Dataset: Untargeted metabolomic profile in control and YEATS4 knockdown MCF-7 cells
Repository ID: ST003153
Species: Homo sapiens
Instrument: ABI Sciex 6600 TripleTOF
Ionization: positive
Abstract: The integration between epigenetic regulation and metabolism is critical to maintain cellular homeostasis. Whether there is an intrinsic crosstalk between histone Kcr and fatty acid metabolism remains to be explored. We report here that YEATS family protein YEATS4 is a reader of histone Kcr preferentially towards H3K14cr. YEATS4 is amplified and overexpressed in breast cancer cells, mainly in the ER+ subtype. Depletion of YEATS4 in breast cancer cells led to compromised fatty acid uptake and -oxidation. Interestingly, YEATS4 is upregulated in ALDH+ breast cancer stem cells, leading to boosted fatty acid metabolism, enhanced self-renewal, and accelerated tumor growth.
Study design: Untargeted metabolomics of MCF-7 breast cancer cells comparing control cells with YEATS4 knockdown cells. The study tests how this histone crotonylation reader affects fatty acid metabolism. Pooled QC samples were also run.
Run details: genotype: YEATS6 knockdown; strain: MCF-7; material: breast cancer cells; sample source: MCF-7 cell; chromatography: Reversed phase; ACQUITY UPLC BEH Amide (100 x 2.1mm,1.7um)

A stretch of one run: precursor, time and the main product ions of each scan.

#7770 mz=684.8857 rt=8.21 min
656.396(75%)
655.985(100%)
655.769(100%)
635.558(50%)
402.240(50%)
383.272(50%)
227.075(50%)
129.106(75%)
86.096(50%)
70.066(75%)

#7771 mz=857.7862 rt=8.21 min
828.628(32%)
828.458(100%)
828.288(89%)
828.126(29%)
803.433(17%)
655.978(13%)
655.780(21%)
655.575(13%)
635.154(13%)
584.363(9%)

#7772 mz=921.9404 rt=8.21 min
898.108(24%)
897.838(24%)
828.624(40%)
828.458(94%)
828.292(100%)
828.142(32%)
288.155(24%)
287.152(40%)
146.067(16%)
86.100(44%)

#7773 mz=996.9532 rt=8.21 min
996.945(100%)
993.832(40%)
979.745(40%)
979.640(40%)
979.468(60%)
979.200(40%)
921.955(40%)
898.167(40%)
270.781(20%)
184.083(20%)

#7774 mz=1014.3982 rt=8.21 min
997.549(60%)
997.145(60%)
996.945(80%)
996.750(60%)
995.353(60%)
994.559(60%)
366.145(80%)
204.092(100%)
163.061(40%)
86.098(40%)

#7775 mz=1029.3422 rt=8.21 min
1014.335(34%)
1010.145(34%)
994.559(56%)
994.351(34%)
994.143(100%)
993.957(56%)
993.753(45%)
764.091(22%)
503.784(22%)
184.081(22%)

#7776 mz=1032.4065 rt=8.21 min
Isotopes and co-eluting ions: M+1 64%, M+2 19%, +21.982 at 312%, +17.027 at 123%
1032.417(100%)
1014.380(43%)
870.343(60%)
852.352(22%)
708.284(25%)
384.172(54%)
366.153(33%)
325.124(45%)
222.103(95%)
204.092(56%)

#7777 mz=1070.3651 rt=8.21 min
1070.357(100%)
1032.399(16%)
1014.398(16%)
993.540(10%)
972.790(10%)
870.339(10%)
852.340(10%)
690.268(10%)
546.216(10%)
222.101(10%)

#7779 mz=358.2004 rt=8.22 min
225.024(3%)
184.081(100%)
175.126(6%)
127.043(6%)
125.007(4%)
109.033(3%)
104.107(3%)
98.986(6%)
86.098(7%)
60.082(3%)

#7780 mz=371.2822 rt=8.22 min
197.173(100%)
185.090(30%)
184.078(76%)
139.042(30%)
129.063(46%)
123.922(30%)
111.049(30%)
101.063(30%)
84.082(30%)
71.089(30%)

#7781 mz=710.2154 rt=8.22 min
707.533(46%)
661.782(29%)
661.569(41%)
661.374(32%)
656.176(48%)
655.974(75%)
655.773(35%)
129.106(41%)
106.053(100%)
60.045(30%)

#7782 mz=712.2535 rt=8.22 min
707.536(26%)
656.180(100%)
655.982(26%)
655.784(20%)
129.105(20%)
106.051(41%)
86.099(13%)
84.046(13%)
70.069(13%)
60.048(20%)

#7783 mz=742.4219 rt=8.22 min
742.415(100%)
709.684(50%)
610.381(50%)
516.317(50%)
157.103(25%)
148.808(25%)
129.105(50%)
123.088(25%)
86.103(25%)
70.071(25%)

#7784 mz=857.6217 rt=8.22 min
828.624(20%)
828.478(12%)
828.296(100%)
828.118(82%)
827.960(12%)
742.423(8%)
742.181(8%)
709.953(8%)
86.098(8%)
70.068(8%)

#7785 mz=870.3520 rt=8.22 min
870.347(28%)
828.462(37%)
828.308(46%)
828.126(100%)
827.952(37%)
384.172(28%)
366.158(37%)
222.107(28%)
204.094(37%)
163.067(18%)

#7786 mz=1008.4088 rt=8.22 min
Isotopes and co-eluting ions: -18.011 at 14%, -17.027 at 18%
991.344(18%)
811.315(24%)
667.235(12%)
649.246(41%)
505.198(12%)
487.179(62%)
325.127(100%)
204.092(12%)
163.065(12%)
86.100(12%)

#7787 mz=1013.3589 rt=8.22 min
1013.368(100%)
998.872(6%)
994.138(9%)
993.943(37%)
993.739(21%)
993.545(79%)
988.757(6%)
828.126(6%)
649.257(6%)
487.179(6%)

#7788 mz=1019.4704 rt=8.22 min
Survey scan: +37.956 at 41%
1013.368(100%)
994.169(50%)
993.961(50%)
993.735(50%)
993.545(50%)
989.540(50%)
800.317(50%)
284.699(25%)
107.849(25%)
98.980(25%)

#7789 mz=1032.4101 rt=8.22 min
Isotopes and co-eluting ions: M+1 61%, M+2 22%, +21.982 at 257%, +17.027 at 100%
1032.408(100%)
1014.384(42%)
870.356(79%)
852.348(33%)
546.229(33%)
384.169(33%)
325.122(36%)
222.109(60%)
204.090(48%)
163.063(26%)

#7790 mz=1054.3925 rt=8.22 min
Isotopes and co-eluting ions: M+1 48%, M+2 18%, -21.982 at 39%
1054.393(100%)
1032.819(2%)
1032.354(2%)
1014.402(2%)
993.549(2%)
870.339(2%)
852.327(2%)
222.103(1%)
204.098(2%)
127.012(1%)

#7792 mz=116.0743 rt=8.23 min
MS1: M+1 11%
98.982(4%)
98.074(4%)
80.971(4%)
70.067(100%)
54.034(3%)
53.017(3%)
46.999(3%)
45.003(3%)
43.057(3%)
42.005(3%)

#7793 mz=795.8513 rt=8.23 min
323.143(33%)
310.186(33%)
305.759(33%)
184.081(100%)
129.108(33%)
104.091(33%)
86.096(33%)
77.097(33%)
70.073(67%)
67.896(33%)

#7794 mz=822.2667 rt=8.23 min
822.264(100%)
804.452(6%)
803.440(6%)
796.258(12%)
796.044(20%)
795.854(15%)
646.577(6%)
308.101(6%)
86.096(6%)
70.067(9%)

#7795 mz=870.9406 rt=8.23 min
828.465(28%)
828.134(21%)
822.667(28%)
822.461(43%)
822.272(35%)
822.066(100%)
204.092(28%)
184.083(14%)
177.086(14%)
70.066(14%)

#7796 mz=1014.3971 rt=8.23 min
995.365(100%)
852.339(75%)
828.627(75%)
828.130(75%)
495.475(50%)
407.423(50%)
366.150(75%)
325.147(50%)
204.096(100%)
144.073(50%)

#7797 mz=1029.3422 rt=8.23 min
1029.339(100%)
1014.527(75%)
1014.352(75%)
1010.145(75%)
994.758(50%)
994.550(50%)
994.142(100%)
993.947(75%)
993.743(75%)
217.069(50%)

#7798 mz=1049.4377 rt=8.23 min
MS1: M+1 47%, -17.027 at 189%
1032.407(100%)
1014.379(49%)
870.368(69%)
852.343(32%)
708.280(32%)
690.267(19%)
528.210(26%)
384.169(32%)
325.129(19%)
222.103(52%)

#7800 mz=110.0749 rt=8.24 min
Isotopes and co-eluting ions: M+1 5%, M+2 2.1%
110.075(12%)
93.047(48%)
83.062(62%)
82.058(46%)
81.046(29%)
69.052(8%)
66.038(16%)
56.050(100%)
55.044(8%)
41.029(4%)

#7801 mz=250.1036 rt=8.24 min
204.050(40%)
186.116(40%)
147.058(40%)
140.017(60%)
136.069(80%)
101.065(40%)
100.042(40%)
97.030(100%)
84.084(40%)
41.038(20%)

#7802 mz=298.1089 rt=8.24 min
262.932(44%)
244.922(33%)
239.122(66%)
234.120(33%)
193.115(100%)
165.094(33%)
136.934(93%)
136.064(66%)
98.980(22%)
61.013(22%)

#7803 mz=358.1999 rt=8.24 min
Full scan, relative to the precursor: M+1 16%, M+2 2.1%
184.081(100%)
175.128(10%)
125.003(3%)
86.099(6%)

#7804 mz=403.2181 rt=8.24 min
403.213(36%)
385.200(29%)
357.234(29%)
349.178(22%)
332.143(36%)
305.030(22%)
288.145(29%)
258.186(100%)
184.081(82%)
156.153(22%)

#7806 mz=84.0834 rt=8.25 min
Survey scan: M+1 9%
84.082(46%)
69.055(15%)
68.053(31%)
67.055(15%)
56.050(100%)
55.055(31%)
43.025(15%)
42.039(31%)
41.910(13%)
41.042(46%)

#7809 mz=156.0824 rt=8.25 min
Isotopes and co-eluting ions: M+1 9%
110.075(100%)
95.062(9%)
93.047(36%)
84.082(7%)
83.063(59%)
82.053(18%)
81.047(8%)
68.051(4%)
66.034(3%)
56.050(11%)

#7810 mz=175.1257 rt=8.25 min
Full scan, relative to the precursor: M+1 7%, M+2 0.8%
70.067(100%)
60.057(8%)

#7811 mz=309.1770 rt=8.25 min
130.055(5%)
128.078(4%)
116.077(5%)
85.048(3%)
84.082(6%)
77.024(3%)
76.022(6%)
72.083(3%)
70.067(100%)
60.057(7%)

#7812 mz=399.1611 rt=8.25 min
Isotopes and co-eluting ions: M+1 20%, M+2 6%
298.106(8%)
250.103(100%)
163.051(3%)
145.035(4%)
136.067(46%)
102.058(29%)
97.031(29%)
74.061(6%)
61.012(2%)
56.051(3%)

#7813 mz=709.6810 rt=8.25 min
707.532(37%)
707.398(65%)
707.252(31%)
661.583(37%)
661.377(38%)
655.974(76%)
655.780(96%)
655.575(71%)
106.054(100%)
60.046(32%)

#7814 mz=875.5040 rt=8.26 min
875.496(100%)
826.719(11%)
810.783(11%)
810.631(15%)
810.455(11%)
707.383(11%)
661.175(11%)
655.974(15%)
655.780(19%)
655.571(15%)

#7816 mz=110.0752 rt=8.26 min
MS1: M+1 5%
110.078(17%)
93.046(34%)
83.064(34%)
82.055(56%)
81.049(42%)
69.046(17%)
66.035(25%)
56.051(100%)
54.038(8%)
42.037(17%)

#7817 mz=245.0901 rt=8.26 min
185.068(67%)
142.036(67%)
139.056(67%)
137.049(67%)
125.992(67%)
124.011(67%)
102.973(100%)
84.083(67%)
56.971(33%)
56.049(67%)

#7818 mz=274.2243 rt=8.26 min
274.226(100%)
200.132(67%)
144.109(67%)
112.120(67%)
102.058(67%)
98.099(67%)
84.082(67%)
81.047(33%)
73.061(33%)
70.066(33%)

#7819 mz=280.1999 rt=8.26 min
262.196(19%)
220.174(12%)
206.167(12%)
202.067(12%)
201.050(12%)
150.033(100%)
149.027(94%)
136.941(12%)
120.086(19%)
57.068(19%)

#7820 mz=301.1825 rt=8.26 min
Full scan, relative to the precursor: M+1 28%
218.941(60%)
156.160(40%)
146.035(20%)
111.057(20%)
104.105(20%)
103.965(20%)
85.078(100%)
84.083(20%)
72.084(60%)
70.068(40%)

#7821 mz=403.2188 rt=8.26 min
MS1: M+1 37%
367.194(25%)
359.231(25%)
357.239(38%)
349.189(25%)
332.145(38%)
305.023(38%)
288.150(25%)
258.188(100%)
230.050(25%)
187.106(25%)

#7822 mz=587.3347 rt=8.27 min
162.194(33%)
148.065(33%)
132.951(33%)
130.060(33%)
129.108(67%)
104.032(33%)
102.059(33%)
86.096(100%)
70.067(100%)
60.049(33%)

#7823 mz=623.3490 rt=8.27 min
244.142(100%)
217.086(100%)
122.135(50%)
117.010(50%)
109.123(50%)
106.059(50%)
102.055(50%)
86.096(50%)
84.052(50%)
70.064(50%)

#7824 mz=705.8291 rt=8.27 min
636.355(100%)
503.787(100%)
104.055(100%)
102.058(50%)
89.918(50%)
87.101(50%)
86.100(100%)
84.048(50%)
76.993(50%)
70.067(50%)

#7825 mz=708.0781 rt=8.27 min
706.120(67%)
705.974(67%)
705.821(67%)
671.769(67%)
157.107(33%)
140.017(33%)
113.024(33%)
86.100(33%)
70.067(100%)
63.054(33%)

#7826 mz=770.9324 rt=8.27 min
706.105(100%)
657.977(100%)
367.111(50%)
244.138(50%)
204.094(50%)
184.078(50%)
147.090(50%)
129.111(100%)
126.961(50%)
56.048(50%)

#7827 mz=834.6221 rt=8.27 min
834.617(100%)
802.807(50%)
771.100(50%)
770.943(75%)
770.772(100%)
718.046(50%)
175.091(25%)
148.037(25%)
139.125(25%)
70.067(50%)

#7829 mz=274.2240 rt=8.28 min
220.929(100%)
171.080(50%)
169.066(50%)
128.084(50%)
112.120(100%)
102.062(100%)
100.023(50%)
84.083(50%)
74.060(50%)
58.065(50%)

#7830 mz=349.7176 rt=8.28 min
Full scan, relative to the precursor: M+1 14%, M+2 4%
229.157(67%)
137.069(67%)
136.067(100%)
110.070(33%)
98.987(33%)
86.060(67%)
84.085(67%)
82.074(33%)
70.067(67%)
44.050(100%)

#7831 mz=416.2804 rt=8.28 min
175.120(100%)
129.061(67%)
124.054(33%)
111.047(33%)
103.021(33%)
101.063(67%)
85.103(33%)
76.024(33%)
71.088(100%)
46.067(67%)

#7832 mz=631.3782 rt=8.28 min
416.275(40%)
185.099(40%)
157.106(40%)
133.858(20%)
129.076(20%)
108.955(20%)
86.100(20%)
70.067(100%)
43.936(20%)
40.042(20%)

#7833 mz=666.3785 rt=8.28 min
568.014(67%)
555.864(67%)
544.111(67%)
430.056(100%)
429.051(67%)
428.059(67%)
393.468(67%)
379.070(67%)
136.064(67%)
54.912(33%)

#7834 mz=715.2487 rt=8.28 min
577.701(100%)
491.923(100%)
171.123(50%)
149.158(50%)
143.090(50%)
129.096(50%)
126.057(50%)
120.934(50%)
106.050(100%)
73.894(50%)

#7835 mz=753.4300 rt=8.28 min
715.681(100%)
548.750(100%)
256.272(50%)
193.948(50%)
179.061(50%)
171.073(50%)
145.816(50%)
89.062(50%)
86.097(50%)
84.083(50%)

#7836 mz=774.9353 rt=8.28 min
753.436(100%)
715.516(100%)
455.794(50%)
323.190(50%)
274.107(50%)
177.120(50%)
104.943(50%)
86.099(50%)
70.067(50%)
59.074(50%)

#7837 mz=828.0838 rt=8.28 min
825.740(80%)
825.610(60%)
825.449(60%)
825.283(60%)
825.134(80%)
824.964(60%)
810.625(100%)
810.449(80%)
774.923(60%)
60.045(40%)
